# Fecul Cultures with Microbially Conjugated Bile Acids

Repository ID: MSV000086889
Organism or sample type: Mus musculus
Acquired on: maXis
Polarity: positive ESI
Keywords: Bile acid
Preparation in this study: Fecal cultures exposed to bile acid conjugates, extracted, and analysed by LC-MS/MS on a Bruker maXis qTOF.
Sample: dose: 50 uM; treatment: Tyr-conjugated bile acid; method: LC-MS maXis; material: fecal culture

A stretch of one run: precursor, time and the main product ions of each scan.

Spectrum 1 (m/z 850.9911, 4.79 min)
strong (>30%): 607.305 550.285 441.304 437.202 231.168
medium (5-30%): 808.006 793.466 792.971 792.920 782.478 731.448 633.409 552.285 551.285 512.287 442.318 438.202 409.230 409.193 338.123 329.140 325.224 324.225 310.215 232.173 211.135 183.152 169.130

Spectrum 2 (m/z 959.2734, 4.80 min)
strong (>30%): 245.112
medium (5-30%): 827.432 683.386 638.350 583.326 473.289 472.293 455.270 427.274 301.193 300.191 246.118 227.104 209.086
weak (<5%): 594.339 505.231 465.240 463.257 408.190 355.163 342.178 279.136 261.118 228.138 217.128 201.131 195.110 159.111

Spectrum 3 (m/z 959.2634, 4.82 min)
strong (>30%): 245.113
medium (5-30%): 933.579 880.274 829.440 827.423 623.960 584.323 583.321 555.324 472.289 463.245 455.271 435.242 356.159 342.183 308.206 301.200 300.190 296.199 246.115 244.096 227.098 217.129 209.082 201.118 169.143 87.100 84.046

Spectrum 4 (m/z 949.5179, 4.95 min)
strong (>30%): 245.111
medium (5-30%): 942.833 861.809 827.427 584.312 583.324 463.252 395.192 373.178 340.162 313.065 296.204 246.117 199.127
weak (<5%): 646.986 618.722 545.157 519.277 487.262 467.282 441.257 395.260 391.248 217.111 197.126

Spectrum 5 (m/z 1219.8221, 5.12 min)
strong (>30%): 814.551 813.549 389.266 353.245
medium (5-30%): 815.553 796.541 795.536 407.276 390.270 371.257 354.250
weak (<5%): 816.556 797.548 408.283 391.274 372.261 355.252 335.236

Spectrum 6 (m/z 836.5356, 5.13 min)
strong (>30%): 447.269 429.257
medium (5-30%): 448.272 431.264 430.261 353.244
weak (<5%): 836.535 449.276 424.304 390.269 389.268 371.258 355.251 354.249

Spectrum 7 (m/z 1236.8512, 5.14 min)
strong (>30%): 424.302
medium (5-30%): 835.530 831.582 830.575 814.555 813.550 425.306 407.276 389.267 353.243
weak (<5%): 832.586 815.559 795.533 447.265 429.259 426.302 408.287 390.271 371.253 354.245

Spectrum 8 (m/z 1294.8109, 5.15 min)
strong (>30%): 836.531 835.528
medium (5-30%): 893.485 890.526 889.528 888.527 837.533 831.578 830.573 487.219 429.261 424.299
weak (<5%): 940.413 894.496 891.530 838.537 835.397 833.596 832.574 815.559 814.571 813.536 484.259 482.256 448.270 447.268 430.260 425.305

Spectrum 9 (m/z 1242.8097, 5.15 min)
strong (>30%): 836.535 835.531 429.255 424.301
medium (5-30%): 837.526 832.582 831.574 830.568 815.559 814.551 447.270 430.258 426.311 425.306 389.270
weak (<5%): 838.537 834.605 833.596 816.547 813.532 448.264 431.271 427.253 408.280 391.289 390.277 355.243 354.244

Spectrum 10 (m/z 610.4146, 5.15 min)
strong (>30%): 389.263 371.262 353.244
medium (5-30%): 425.294 407.279 390.272 372.267 354.245 335.234 271.170 253.157 246.153 245.149 243.137
weak (<5%): 355.256 338.103 311.202 207.107 206.136 204.120 203.132 203.026 195.135 171.096 169.125 137.051 99.056 95.083

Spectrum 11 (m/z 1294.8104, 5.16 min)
strong (>30%): 836.534 835.529
medium (5-30%): 893.492 888.532 837.539 831.567 830.576 429.259 424.298
weak (<5%): 1294.825 1113.462 890.524 889.549 838.539 832.588 815.567 814.532 813.541 487.222 483.251 482.254 448.275 447.268 431.258 430.248 425.312 390.284 353.247

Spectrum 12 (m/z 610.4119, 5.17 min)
strong (>30%): 389.267 371.256 353.244
medium (5-30%): 594.734 407.273 403.086 390.270 372.248 367.196 354.246 336.236 335.237 326.260 317.229 311.146 307.234 306.123 297.191 295.108 275.183 271.164 245.148 243.172 199.145 186.090 164.919 141.091 109.069

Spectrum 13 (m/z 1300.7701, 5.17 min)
strong (>30%): 896.505 895.490 894.492 893.497 837.552 836.535 835.538 488.233 487.221
medium (5-30%): 1299.085 1268.497 1081.364 897.526 896.379 891.530 890.545 890.503 857.551 857.495 841.379 838.530 835.207 490.210 489.228 482.325 430.283 429.254 424.300

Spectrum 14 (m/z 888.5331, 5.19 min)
strong (>30%): 835.529 447.268 429.259
medium (5-30%): 837.539 836.535 759.291 631.784 567.164 527.231 501.259 487.207 485.185 481.372 430.273 399.117 381.159 356.134 244.118 125.053

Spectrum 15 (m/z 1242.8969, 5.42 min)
strong (>30%): 834.603 818.581 817.578 426.318
medium (5-30%): 839.559 836.612 835.609 819.584 427.321 373.271
weak (<5%): 855.529 840.568 820.589 800.573 799.572 431.273 428.324 392.287 391.281 374.274 356.265 355.260

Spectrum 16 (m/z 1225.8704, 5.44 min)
strong (>30%): 818.584 817.581 373.272
medium (5-30%): 819.587 800.573 799.572 391.283 374.276 355.262
weak (<5%): 820.593 801.578 782.564 781.559 392.285 375.279 356.266

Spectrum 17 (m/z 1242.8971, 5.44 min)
strong (>30%): 834.605 818.583 817.580 426.319
medium (5-30%): 839.561 836.615 835.608 819.589 427.322 373.272
weak (<5%): 855.531 840.566 820.590 800.576 799.571 431.273 428.324 391.281 374.275 356.264 355.258

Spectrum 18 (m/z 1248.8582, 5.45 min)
strong (>30%): 840.571 839.569 431.274 426.319
medium (5-30%): 841.575 837.626 836.624 835.622 820.595 819.587 818.585 817.585 432.278 428.327 427.325 374.276 373.273
weak (<5%): 842.569 834.615 821.587 801.599 800.589 632.416 449.287 433.280 391.279 375.276 355.262

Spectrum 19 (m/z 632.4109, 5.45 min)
strong (>30%): 373.272 356.266 355.262
medium (5-30%): 483.259 465.255 447.236 431.279 374.271 357.276
weak (<5%): 632.413 623.922 623.403 470.250 432.291 428.262 419.768 375.281 337.244 295.146 227.088 225.118 223.092 195.149 194.044 193.123 179.108 147.988 140.073

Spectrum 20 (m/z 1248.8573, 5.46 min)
strong (>30%): 840.565 839.559 431.273 427.323 426.318
medium (5-30%): 841.568 836.612 835.605 820.587 819.583 818.584 817.579 432.277 428.323 374.276 373.269 355.263
weak (<5%): 842.571 837.617 834.601 821.591 801.584 800.570 449.289 433.278 391.283 375.276 356.265

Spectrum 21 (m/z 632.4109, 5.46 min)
strong (>30%): 373.276 355.260
medium (5-30%): 632.413 614.915 465.256 447.244 431.278 428.262 419.260 375.281 374.276 356.263 337.260
weak (<5%): 596.921 485.269 483.262 414.226 410.266 401.254 337.102 329.159 295.241 240.091 225.114 225.075 223.086 141.087 123.077

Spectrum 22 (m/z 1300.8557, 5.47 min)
strong (>30%): 840.568 839.566
medium (5-30%): 897.524 841.572 489.241 431.277
weak (<5%): 1048.565 898.534 895.497 894.619 894.562 893.587 892.577 861.555 856.556 855.506 842.583 819.587 818.600 818.576 817.609 486.277 484.333 484.279 433.237 432.283 429.330 177.128

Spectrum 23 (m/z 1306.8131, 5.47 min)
strong (>30%): 899.526 898.529 897.521 840.569 839.562 489.235
medium (5-30%): 901.534 900.530 861.561 841.569 492.245 491.231 490.237 431.274
weak (<5%): 1039.523 902.501 898.440 895.589 895.548 893.559 863.550 862.528 842.578 818.624 487.228 485.339 432.283 369.200

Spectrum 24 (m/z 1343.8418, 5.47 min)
strong (>30%): 840.568 839.565
medium (5-30%): 841.574
weak (<5%): 1247.838 1101.072 938.538 937.551 842.578 839.459 529.255 523.161 474.211 432.275 431.265

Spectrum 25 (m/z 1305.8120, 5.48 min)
strong (>30%): 899.529 898.529 897.525 840.569 839.566 489.237
medium (5-30%): 901.556 900.530 861.546 842.579 841.574 491.232 490.240 431.272
weak (<5%): 1291.602 1254.173 899.422 895.572 894.568 893.579 863.562 862.563 492.230 486.283 479.323 432.273 288.196 187.100

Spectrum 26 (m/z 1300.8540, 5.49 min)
strong (>30%): 840.568 839.561
medium (5-30%): 897.518 892.568 841.573 489.237 431.280
weak (<5%): 1128.109 898.514 895.564 895.503 894.564 893.587 861.534 856.518 842.575 839.451 839.375 834.614 491.204 485.271 484.336 484.283 483.164 449.297 426.310

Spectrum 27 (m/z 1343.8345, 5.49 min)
strong (>30%): 840.569 839.573
medium (5-30%): 841.567 431.276
weak (<5%): 1255.463 1229.632 1162.317 1137.108 1122.137 1110.894 1050.739 937.553 930.455 915.512 842.581 471.249 172.950

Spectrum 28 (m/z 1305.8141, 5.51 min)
strong (>30%): 898.524 897.514 840.560 839.560 489.229
medium (5-30%): 900.518 899.518 861.552 842.566 841.561 491.230 490.238 431.274
weak (<5%): 1258.528 1233.922 997.210 901.514 897.669 894.584 893.558 863.288 862.550 492.232 488.263 453.236 432.273 426.316 154.042

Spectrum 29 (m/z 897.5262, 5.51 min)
strong (>30%): 489.235
medium (5-30%): 862.552 840.548 492.247 491.230 490.242 432.274 431.274
weak (<5%): 841.596 493.193 491.172 489.138 488.239 487.288 487.008 475.204 453.258 436.262 410.182 239.093 229.155 210.072 205.082 183.060 157.076 130.110 109.096 95.082

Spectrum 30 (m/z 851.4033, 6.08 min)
strong (>30%): 438.191 437.189
medium (5-30%): 439.198 415.200 319.115 119.084
weak (<5%): 807.992 577.275 433.170 414.975 314.263 299.258 256.920 235.020 231.119 219.075 181.085

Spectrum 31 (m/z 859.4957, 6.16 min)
strong (>30%): 440.334 387.286 369.275
medium (5-30%): 437.190 423.307 405.298 388.290 370.279
weak (<5%): 845.609 441.333 441.201 438.195 406.299 337.251

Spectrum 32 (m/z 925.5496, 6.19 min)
strong (>30%): 922.007 505.250 504.253 503.253
medium (5-30%): 924.006 923.008 506.258 501.227 446.288 445.295 437.213 211.087 147.118 135.037
weak (<5%): 721.325 507.267 505.001 501.273 499.243 440.189 388.287 175.108

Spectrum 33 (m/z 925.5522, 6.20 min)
strong (>30%): 922.007
medium (5-30%): 924.027 923.007 530.269 505.248 504.245 503.247
weak (<5%): 868.589 657.120 506.240 493.217 489.237 453.251 451.939 446.284 445.294 385.178 353.150 325.162 267.119 241.097 211.094 168.073 115.075

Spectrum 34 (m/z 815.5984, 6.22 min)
strong (>30%): 387.284 369.275
medium (5-30%): 405.297 388.288 370.278 357.273 337.248
weak (<5%): 423.304 406.297 391.205 389.296 371.281 358.276 338.254 319.236 259.163 227.141 207.135 199.146 99.044

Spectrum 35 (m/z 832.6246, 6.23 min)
strong (>30%): 387.287 369.278
medium (5-30%): 445.288 441.334 440.332 423.308 405.300 388.290 370.278
weak (<5%): 443.242 443.172 441.186 439.186 438.195 437.187 407.300 406.301 389.295 371.288 357.275 355.263 337.249 319.248 251.127 213.161 181.086 159.116 137.054

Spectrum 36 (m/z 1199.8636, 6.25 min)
strong (>30%): 808.574 807.570 415.277
medium (5-30%): 809.576 433.288 416.281
weak (<5%): 810.580 456.308 434.292 417.285

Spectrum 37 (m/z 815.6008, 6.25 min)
strong (>30%): 387.287 369.275
medium (5-30%): 405.298 388.289 370.284 358.281 357.276 337.247
weak (<5%): 429.213 427.180 425.229 424.202 423.264 423.194 423.149 411.190 389.303 389.260 385.279 339.270 338.261 319.249 279.161 261.185 241.190 213.164 129.090 107.084

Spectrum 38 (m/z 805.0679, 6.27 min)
strong (>30%): 415.280
medium (5-30%): 433.291 416.286 410.324 357.277
weak (<5%): 609.433 608.923 608.421 434.291 417.292 413.181 411.330 376.293 375.288 358.279

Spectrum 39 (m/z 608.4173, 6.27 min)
strong (>30%): 357.276
medium (5-30%): 467.255 394.257 359.276 358.280 339.265 161.134
weak (<5%): 468.265 450.251 449.259 431.249 412.265 394.757 364.238 353.158 323.132 321.256 311.268 309.169 250.185 229.181 221.115 217.175 215.088 214.125 201.105 197.114 181.170

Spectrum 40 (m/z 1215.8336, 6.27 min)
strong (>30%): 824.543 823.534 431.254
medium (5-30%): 825.541 432.251
weak (<5%): 1215.818 827.532 826.559 436.246 435.254 434.258 433.275 359.284 327.145

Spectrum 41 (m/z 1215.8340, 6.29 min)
strong (>30%): 824.516 823.537
medium (5-30%): 825.554 432.258 431.245
weak (<5%): 1215.819 1132.369 826.522 824.667 824.344 822.503 822.447 821.540 433.245 425.220

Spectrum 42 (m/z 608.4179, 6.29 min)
strong (>30%): 357.280
medium (5-30%): 608.410 469.276 467.260 449.263 359.280 358.285 249.179 195.142 161.130
weak (<5%): 431.253 412.266 403.272 362.209 351.166 339.267 280.120 279.085 275.204 257.198 251.193 221.117 217.157 194.120 193.086 182.118 165.053 95.083

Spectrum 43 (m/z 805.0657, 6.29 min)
strong (>30%): 415.279
medium (5-30%): 433.290 416.283 410.322 357.276
weak (<5%): 608.922 608.427 456.302 434.300 415.198 414.265 413.261 413.172 411.329 411.190 375.283 358.278

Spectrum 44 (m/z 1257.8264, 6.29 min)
strong (>30%): 475.239 473.239
medium (5-30%): 867.535 866.540 865.537 476.239 474.242
weak (<5%): 868.543 831.554 830.561 829.560 809.600 807.565 473.183 471.235 415.291 357.294

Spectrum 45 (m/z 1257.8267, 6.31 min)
strong (>30%): 473.237
medium (5-30%): 867.528 866.539 865.530 476.236 475.238 474.244
weak (<5%): 869.543 868.536 864.508 863.522 830.554 829.565 809.599 808.583 807.555 471.216 416.284 415.282

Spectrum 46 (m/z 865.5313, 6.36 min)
strong (>30%): 475.234 473.237
medium (5-30%): 575.166 560.295 555.190 549.161 547.186 507.192 476.224 474.243 471.221 459.234 437.270 355.129 269.130 256.122 211.084 183.061 177.081 171.058 156.095 129.105 80.950

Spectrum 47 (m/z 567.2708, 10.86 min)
strong (>30%): 282.278 264.267
medium (5-30%): 565.422 377.188 368.179 325.135 310.309 295.190 295.110 285.121 283.274 281.299 279.151 269.138 265.270 265.137 252.265 237.110 225.062 209.084 197.075 195.096 193.082 183.056 181.085 139.033 123.041 103.010

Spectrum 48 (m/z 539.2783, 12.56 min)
strong (>30%): 264.266
medium (5-30%): 365.202 351.207 351.168 297.126 282.274 281.099 279.110 266.268 265.267 253.269 252.264 251.108 251.083 247.086 237.111 224.098 223.094 223.053 207.092 195.098 181.080 155.060 137.131 137.060 123.039 115.075 96.086

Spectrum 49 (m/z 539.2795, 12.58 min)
strong (>30%): 264.263
medium (5-30%): 367.133 363.172 351.180 325.162 313.146 307.109 295.149 295.116 282.271 281.141 267.111 265.268 253.094 252.273 239.092 237.106 223.095 219.138 209.076 197.074 195.097 181.083 179.103 177.093 167.071 123.041 122.066

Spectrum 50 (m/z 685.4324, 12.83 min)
strong (>30%): 685.436
medium (5-30%): 382.180 367.122 365.195 351.172 341.144 337.192 329.164 281.129 281.093 279.114 269.139 268.122 255.115 253.096 251.124 237.147 237.110 223.088 197.078 195.103 183.056 182.083 181.080 165.056 138.063 137.055 123.039

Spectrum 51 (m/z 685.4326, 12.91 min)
strong (>30%): 685.431
medium (5-30%): 123.038
weak (<5%): 683.343 409.211 385.183 383.205 381.184 369.184 335.180 329.154 313.165 313.123 309.131 271.114 269.134 264.136 255.120 253.147 253.098 239.087 237.105 223.095 208.102 197.071 196.103 195.098 181.079 137.053

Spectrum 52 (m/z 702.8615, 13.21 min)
strong (>30%): 226.951
medium (5-30%): 563.496 362.923 294.939 227.949 184.074 158.964 90.975
weak (<5%): 560.511 467.173 430.909 406.886 395.205 385.215 310.918 243.942 173.916 165.011 159.969 99.091
